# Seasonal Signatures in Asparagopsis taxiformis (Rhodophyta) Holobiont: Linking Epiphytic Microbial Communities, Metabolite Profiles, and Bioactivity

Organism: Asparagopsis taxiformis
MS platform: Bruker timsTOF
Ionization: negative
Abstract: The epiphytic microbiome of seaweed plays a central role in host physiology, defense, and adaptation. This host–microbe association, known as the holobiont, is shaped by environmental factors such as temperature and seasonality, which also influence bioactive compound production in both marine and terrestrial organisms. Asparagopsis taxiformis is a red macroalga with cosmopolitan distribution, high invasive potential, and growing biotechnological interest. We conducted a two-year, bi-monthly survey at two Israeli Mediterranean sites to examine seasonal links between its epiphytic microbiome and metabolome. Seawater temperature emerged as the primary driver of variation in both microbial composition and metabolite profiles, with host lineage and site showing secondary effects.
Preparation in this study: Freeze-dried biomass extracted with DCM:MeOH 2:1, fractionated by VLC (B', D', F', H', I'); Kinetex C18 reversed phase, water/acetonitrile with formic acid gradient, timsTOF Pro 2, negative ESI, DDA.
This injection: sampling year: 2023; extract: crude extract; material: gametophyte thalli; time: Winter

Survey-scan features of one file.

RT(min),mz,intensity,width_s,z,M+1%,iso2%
11.11,240.793,2.7e3,5,-,-,-
11.11,735.528,2.7e3,62,-,-,-
11.11,124.992,2.6e3,49,-,-,-
11.11,781.513,2.5e3,5,-,-,-
11.11,174.841,2.4e3,72,-,-,-
11.11,237.099,2.0e3,101,-,-,-
11.11,199.171,1.8e3,74,-,-,-
11.11,127.002,1.8e3,64,-,-,-
11.11,171.103,1.1e3,8,-,-,-
11.13,411.385,2.1e3,8,-,-,-
11.13,239.095,1.6e3,40,-,-,-
11.15,324.255,3.1e3,5,-,-,-
11.15,688.268,3.0e3,5,-,-,-
11.15,659.430,2.4e3,6,-,-,-
11.17,759.618,3.1e3,75,1,63,-
11.17,736.530,1.4e3,57,-,-,-
11.17,277.183,1.4e3,23,-,-,-
11.17,486.273,1.3e3,33,-,-,-
11.17,570.331,1.2e3,9,-,-,-
11.17,332.728,1.1e3,13,-,-,-
11.19,320.998,1.6e3,9,-,-,-
11.21,101.934,3.4e3,68,-,-,-
11.21,761.537,1.4e3,5,-,-,-
11.21,692.578,1.2e3,18,-,-,-
11.23,702.307,2.9e3,5,-,-,-
11.23,473.295,2.5e3,5,-,-,-
11.25,787.552,3.4e3,8,-,-,-
11.28,154.948,2.9e3,78,-,-,-
11.28,675.521,1.3e3,22,-,-,-
11.30,462.362,1.5e3,9,-,-,-
11.32,476.276,3.7e3,10,-,-,-
11.32,496.283,3.4e3,10,-,-,-
11.32,405.038,2.6e3,9,-,-,-
11.32,556.302,2.5e3,8,-,-,-
11.32,391.022,2.3e3,9,-,-,-
11.32,666.303,1.3e3,7,-,-,-
11.35,305.004,1.3e3,6,-,-,-
11.37,708.256,2.3e3,11,-,-,-
11.37,199.851,1.2e3,10,-,-,-
11.42,485.322,2.7e3,5,-,-,-
11.42,325.010,1.6e3,4,-,-,-
11.46,604.495,2.8e3,7,-,-,-
11.46,640.471,2.1e3,5,-,-,-
11.46,674.288,1.6e3,7,-,-,-
11.47,983.596,3.8e3,8,1,46,-
11.47,734.308,2.1e3,8,-,-,-
11.47,326.271,2.1e3,5,-,-,-
11.49,328.286,3.7e3,8,-,-,-
11.49,973.566,2.4e3,8,-,-,-
11.49,732.296,1.6e3,5,-,-,-
11.51,937.590,1.4e3,5,-,-,-
11.56,356.848,3.1e3,25,-,-,-
11.60,234.921,1.6e3,16,-,-,-
11.60,376.856,1.6e3,11,-,-,-
11.60,239.912,1.6e3,15,-,-,-
11.62,237.916,1.9e3,17,-,-,-
11.64,217.854,2.6e3,43,-,-,-
11.64,438.818,2.1e3,12,-,-,-
11.66,119.924,4.1e3,14,-,-,-
11.66,320.881,2.8e3,14,-,-,-
11.66,202.891,2.0e3,12,-,-,-
11.66,358.845,1.6e3,12,-,-,-
11.66,174.954,1.5e3,14,-,-,-
11.69,436.821,2.8e3,15,-,-,-
11.69,300.875,2.1e3,7,-,-,-
11.69,420.972,1.9e3,12,-,-,-
11.69,298.879,1.9e3,13,-,-,-
11.69,199.897,1.9e3,35,-,-,-
11.69,280.867,1.7e3,14,-,-,-
11.69,156.943,1.5e3,11,-,-,-
11.71,511.182,2.9e3,12,1,44,-
11.71,176.949,2.5e3,26,-,-,-
11.71,360.840,2.4e3,8,-,-,-
11.71,378.852,1.8e3,14,-,-,-
11.71,382.841,1.6e3,14,-,-,-
11.71,100.926,1.6e3,24,-,-,-
11.71,384.836,1.6e3,11,-,-,-
11.71,420.807,1.3e3,7,-,-,-
11.71,199.851,1.0e3,5,-,-,-
11.73,256.847,4.2e3,16,-,-,-
11.73,137.892,3.6e3,19,-,-,-
11.73,240.908,3.1e3,21,-,-,-
11.73,100.968,2.8e3,17,-,-,-
11.73,279.871,2.1e3,14,-,-,-
11.73,160.934,1.6e3,8,-,-,-
11.75,174.887,3.0e3,19,-,-,-
11.75,180.842,2.2e3,12,-,-,-
11.75,178.844,1.9e3,12,-,-,-
11.79,354.854,3.5e3,30,-,-,-
11.79,227.831,1.8e3,20,-,-,-
11.82,274.880,4.3e3,14,-,-,-
11.82,196.869,2.5e3,17,-,-,-
11.88,134.973,2.0e3,18,-,-,-
11.89,180.926,2.2e3,18,-,-,-
11.89,302.834,1.3e3,10,-,-,-
11.89,119.947,1.2e3,5,-,-,-
11.91,286.891,3.6e3,20,-,-,-
11.93,246.898,4.4e3,18,-,-,-
11.93,248.895,1.4e3,14,-,-,-
11.95,429.213,2.3e3,17,-,-,-
11.95,288.888,1.5e3,13,-,-,-
11.97,118.952,2.1e3,51,-,-,-
11.99,188.906,2.1e3,58,-,-,-
11.99,116.972,1.6e3,18,-,-,-
12.01,392.855,3.4e3,29,-,-,-
12.01,458.828,2.0e3,41,-,-,-
12.05,240.871,2.8e3,21,-,-,-
12.05,238.870,2.3e3,20,-,-,-
12.05,132.924,1.5e3,16,-,-,-
12.05,300.811,1.1e3,15,-,-,-
12.07,237.872,2.1e3,11,-,-,-
12.07,394.853,1.4e3,26,-,-,-
12.09,162.894,1.9e3,21,-,-,-
12.09,234.872,1.7e3,15,-,-,-
12.09,498.820,1.4e3,13,-,-,-
12.11,423.819,1.6e3,20,-,-,-
12.11,362.891,1.3e3,9,-,-,-
12.12,668.734,1.3e3,16,-,-,-
12.16,456.804,4.1e3,33,-,-,-
12.16,140.978,3.6e3,49,-,-,-
12.16,156.921,3.2e3,56,-,-,-
12.16,718.762,2.6e3,23,-,-,-
12.16,310.936,2.2e3,49,-,-,-
12.16,184.968,1.4e3,33,-,-,-
12.16,602.761,1.3e3,12,-,-,-
12.18,456.835,3.0e3,36,-,-,-
12.18,562.770,1.7e3,28,-,-,-
12.18,482.872,1.7e3,26,-,-,-
12.18,840.698,1.3e3,7,-,-,-
12.19,162.960,4.1e3,41,-,-,-
12.19,376.907,2.8e3,54,-,-,-
12.19,166.958,1.7e3,46,-,-,-
12.19,665.781,1.7e3,11,-,-,-
12.19,580.813,1.6e3,32,-,-,-
12.19,559.816,1.5e3,15,-,-,-
12.19,685.777,1.2e3,5,-,-,-
12.21,375.855,3.1e3,26,-,-,-
12.21,522.807,2.3e3,40,-,-,-
12.21,395.851,1.7e3,29,-,-,-
12.21,403.823,1.5e3,24,-,-,-
12.21,930.691,1.5e3,9,-,-,-
12.23,350.840,3.9e3,45,-,-,-
12.23,416.900,2.7e3,34,-,-,-
12.23,579.813,1.9e3,18,-,-,-
12.23,417.862,1.8e3,25,-,-,-
12.23,632.794,1.7e3,15,-,-,-
12.23,652.791,1.6e3,12,-,-,-
12.23,273.884,1.2e3,9,-,-,-
12.24,416.842,4.0e3,41,-,-,-
12.24,390.832,3.8e3,38,-,-,-
12.24,246.943,2.4e3,39,-,-,-
12.24,474.849,1.5e3,33,-,-,-
12.26,375.870,1.8e3,21,-,-,-
12.26,428.838,1.6e3,22,-,-,-
12.26,368.849,1.6e3,34,-,-,-
12.26,640.783,1.5e3,21,-,-,-
12.28,350.871,3.6e3,53,-,-,-
12.28,824.726,3.2e3,27,-,-,-
12.28,192.912,2.8e3,69,-,-,-
12.28,434.855,2.6e3,58,-,-,-
12.28,244.906,2.4e3,70,-,-,-
12.28,496.797,2.4e3,38,-,-,-
12.28,401.871,2.2e3,33,-,-,-
12.28,540.821,1.9e3,36,-,-,-
12.28,628.772,1.6e3,23,-,-,-
12.30,270.943,2.1e3,75,-,-,-
12.30,408.856,2.0e3,23,-,-,-
12.31,384.877,1.9e3,35,-,-,-
12.31,562.801,1.7e3,26,-,-,-
12.31,670.758,1.1e3,8,-,-,-
12.33,134.973,1.4e3,32,-,-,-
12.36,310.878,3.2e3,48,-,-,-
12.36,370.873,2.5e3,66,-,-,-
12.36,328.889,1.6e3,25,-,-,-
12.40,564.793,1.6e3,25,-,-,-
12.40,476.837,1.3e3,22,-,-,-
12.43,224.916,2.1e3,72,-,-,-
12.43,253.093,1.3e3,11,-,-,-
12.45,556.797,1.2e3,11,-,-,-
12.47,264.909,2.5e3,74,-,-,-
12.54,436.844,2.0e3,40,-,-,-
12.54,204.971,2.0e3,82,-,-,-
12.55,273.884,1.4e3,19,-,-,-
12.59,304.902,1.2e3,10,-,-,-
12.60,330.880,1.8e3,38,-,-,-
12.64,158.944,1.4e3,14,-,-,-
12.88,156.921,1.9e3,9,-,-,-
12.95,142.996,1.2e3,11,-,-,-
13.10,172.958,1.2e3,11,-,-,-
13.14,201.026,1.9e3,47,-,-,-
13.17,246.930,1.4e3,19,-,-,-
13.17,118.952,1.3e3,11,-,-,-
13.20,142.996,1.3e3,10,-,-,-
13.24,255.233,1.9e3,69,-,-,-
13.27,217.003,3.4e3,45,-,-,-
13.46,500.816,1.8e3,40,-,-,-
13.48,270.943,1.8e3,41,-,-,-
13.48,262.908,1.7e3,22,-,-,-
13.48,718.314,1.2e3,6,-,-,-
13.50,364.874,1.5e3,12,-,-,-
13.53,246.930,1.6e3,23,-,-,-
13.55,434.846,2.6e3,45,-,-,-
13.55,291.896,1.1e3,11,-,-,-
13.57,222.915,3.8e3,69,-,-,-
13.57,394.851,3.5e3,55,-,-,-
13.57,156.943,2.0e3,54,-,-,-
13.58,328.880,4.0e3,62,-,-,-
13.58,204.971,1.9e3,32,-,-,-
13.58,612.798,1.4e3,8,-,-,-
13.58,416.900,1.3e3,9,-,-,-
13.60,416.842,2.5e3,40,-,-,-
13.60,376.907,1.8e3,27,-,-,-
13.60,306.898,1.4e3,36,-,-,-
13.60,344.878,1.3e3,9,-,-,-
13.62,310.935,1.7e3,40,-,-,-
13.66,440.861,3.7e3,34,-,-,-
13.66,456.835,1.8e3,25,-,-,-
13.68,144.965,3.6e3,17,-,-,-
13.68,310.878,2.7e3,52,-,-,-
13.70,299.045,3.3e3,14,-,-,-
13.70,506.833,2.7e3,32,-,-,-
13.72,301.053,4.4e3,11,-,-,-
13.72,339.004,3.6e3,8,-,-,-
13.72,407.017,2.4e3,9,-,-,-
13.72,341.045,1.8e3,8,-,-,-
13.72,255.233,1.4e3,8,-,-,-
13.74,315.158,4.3e3,5,-,-,-
13.76,512.982,1.7e3,9,-,-,-
13.76,246.943,1.4e3,24,-,-,-
13.78,288.888,2.0e3,57,-,-,-
13.82,166.958,1.6e3,30,-,-,-
13.82,161.100,1.5e3,10,-,-,-
13.84,390.833,1.8e3,36,-,-,-
13.87,284.868,3.0e3,37,-,-,-
13.87,118.952,1.4e3,17,-,-,-
13.87,184.968,1.4e3,16,-,-,-
13.89,350.840,2.5e3,35,-,-,-
13.89,180.927,1.6e3,34,-,-,-
13.89,456.804,1.3e3,8,-,-,-
13.91,244.906,2.7e3,51,-,-,-
13.91,392.855,1.6e3,19,-,-,-
13.94,204.914,3.0e3,52,-,-,-
13.94,352.864,2.1e3,55,-,-,-
13.96,116.972,1.3e3,7,-,-,-
13.98,291.200,4.0e3,6,-,-,-
13.98,206.155,2.7e3,5,-,-,-
14.01,311.170,2.4e3,5,-,-,-
14.05,286.891,2.0e3,45,-,-,-
14.06,305.216,3.3e3,7,-,-,-
14.08,325.185,2.5e3,6,-,-,-
14.17,339.201,3.6e3,6,-,-,-
14.17,274.182,1.9e3,4,-,-,-
14.17,116.973,1.2e3,35,-,-,-
14.22,473.283,3.0e3,5,-,-,-
14.22,196.869,1.7e3,14,-,-,-
14.22,469.239,1.5e3,18,-,-,-
14.27,221.067,1.4e3,40,-,-,-
14.31,199.171,3.8e3,6,-,-,-
14.31,271.228,1.2e3,10,-,-,-
14.34,429.214,1.9e3,60,-,-,-
14.34,489.269,1.5e3,14,-,-,-
14.34,421.149,1.4e3,14,-,-,-
14.36,419.152,3.3e3,17,-,-,-
14.36,443.142,2.0e3,44,-,-,-
14.37,701.594,3.3e3,30,-,-,-
14.37,312.291,1.8e3,27,-,-,-
14.37,343.268,1.7e3,27,-,-,-
14.37,383.175,1.5e3,6,-,-,-
14.41,641.573,2.8e3,33,1,51,-
14.41,154.947,2.6e3,44,-,-,-
14.41,172.958,2.5e3,45,-,-,-
14.41,467.231,2.4e3,35,-,-,-
14.41,225.187,1.8e3,5,-,-,-
14.41,367.164,1.7e3,28,-,-,-
14.41,687.579,1.5e3,17,-,-,-
14.41,299.045,1.2e3,7,-,-,-
14.43,307.196,2.9e3,31,-,-,-
14.43,449.295,1.7e3,27,-,-,-
14.44,511.360,3.1e3,27,-,-,-
14.44,519.391,3.0e3,25,1,43,-
14.44,375.294,2.8e3,28,-,-,-
14.44,429.248,2.6e3,43,-,-,-
14.44,702.597,1.9e3,28,-,-,-
14.44,617.483,1.8e3,19,-,-,-
14.44,156.955,1.4e3,25,-,-,-
14.46,677.550,3.7e3,29,-,-,-
14.46,100.934,2.9e3,38,-,-,-
14.46,679.549,2.3e3,28,-,-,-
14.46,587.340,1.6e3,16,-,-,-
14.48,533.352,2.7e3,31,1,48,-
14.48,453.271,2.1e3,27,-,-,-
14.50,213.187,2.0e3,5,-,-,-
14.50,327.180,1.4e3,6,-,-,-
14.51,409.265,3.2e3,36,-,-,-
14.51,174.887,1.9e3,28,-,-,-
14.51,465.225,1.8e3,25,-,-,-
14.51,719.319,1.5e3,25,-,-,-
14.53,284.260,2.9e3,29,-,-,-
14.53,172.843,2.1e3,72,-,-,-
14.55,512.363,1.3e3,6,-,-,-
14.56,444.244,3.5e3,27,-,-,-
14.56,678.553,2.4e3,25,-,-,-
14.60,465.314,2.1e3,48,-,-,-
14.60,198.896,1.7e3,13,-,-,-
14.60,240.079,1.7e3,26,-,-,-
14.64,691.287,3.0e3,32,-,-,-
14.64,276.875,1.7e3,12,-,-,-
14.69,156.955,1.5e3,11,-,-,-
14.71,700.325,2.2e3,36,-,-,-
14.73,469.239,1.3e3,10,-,-,-
14.74,196.869,1.4e3,17,-,-,-
14.83,261.060,1.5e3,23,-,-,-
14.87,248.896,1.2e3,10,-,-,-
